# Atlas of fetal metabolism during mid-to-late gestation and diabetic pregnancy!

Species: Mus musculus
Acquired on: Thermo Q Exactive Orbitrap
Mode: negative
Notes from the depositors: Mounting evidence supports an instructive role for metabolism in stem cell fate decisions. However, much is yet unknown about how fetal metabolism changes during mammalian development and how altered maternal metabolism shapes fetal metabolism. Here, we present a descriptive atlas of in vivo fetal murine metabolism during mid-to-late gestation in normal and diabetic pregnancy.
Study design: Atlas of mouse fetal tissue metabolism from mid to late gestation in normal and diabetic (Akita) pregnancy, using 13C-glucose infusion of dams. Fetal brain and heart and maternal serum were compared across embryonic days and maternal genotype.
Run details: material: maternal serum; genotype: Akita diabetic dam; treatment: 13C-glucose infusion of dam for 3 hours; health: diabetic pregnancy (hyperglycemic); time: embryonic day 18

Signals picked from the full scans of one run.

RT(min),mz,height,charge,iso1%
8.54,450.946,2.5e4,-,-
8.54,151.042,2.3e4,-,-
8.54,408.990,2.1e4,-,-
8.60,429.967,1.4e5,-,-
8.60,150.038,1.1e5,-,-
8.60,258.037,1.1e5,-,-
8.60,545.173,1.0e5,-,-
8.60,563.184,8.9e4,-,-
8.60,152.979,7.7e4,-,-
8.60,229.092,5.9e4,-,-
8.60,175.023,5.3e4,-,-
8.60,171.040,5.2e4,-,-
8.60,213.000,5.1e4,-,-
8.60,168.048,4.4e4,-,-
8.60,293.011,3.6e4,-,-
8.60,174.050,3.4e4,-,-
8.60,184.951,3.3e4,-,-
8.60,94.991,3.2e4,-,-
8.60,123.047,3.2e4,-,-
8.60,575.055,2.6e4,-,-
8.60,178.070,2.3e4,-,-
8.60,182.949,2.1e4,-,-
8.60,527.059,2.1e4,-,-
8.60,161.007,2.1e4,-,-
8.60,241.216,2.0e4,-,-
8.60,343.044,2.0e4,-,-
8.60,213.077,2.0e4,-,-
8.60,284.972,1.8e4,-,-
8.60,252.993,1.8e4,-,-
8.60,355.152,1.7e4,-,-
8.65,185.075,3.2e5,-,-
8.65,352.144,1.3e5,-,-
8.65,253.049,1.3e5,-,-
8.65,382.994,1.3e5,-,-
8.65,364.983,1.2e5,-,-
8.65,260.992,9.2e4,-,-
8.65,105.036,6.6e4,-,-
8.65,335.137,5.5e4,-,-
8.65,251.002,5.3e4,-,-
8.65,328.979,4.8e4,-,-
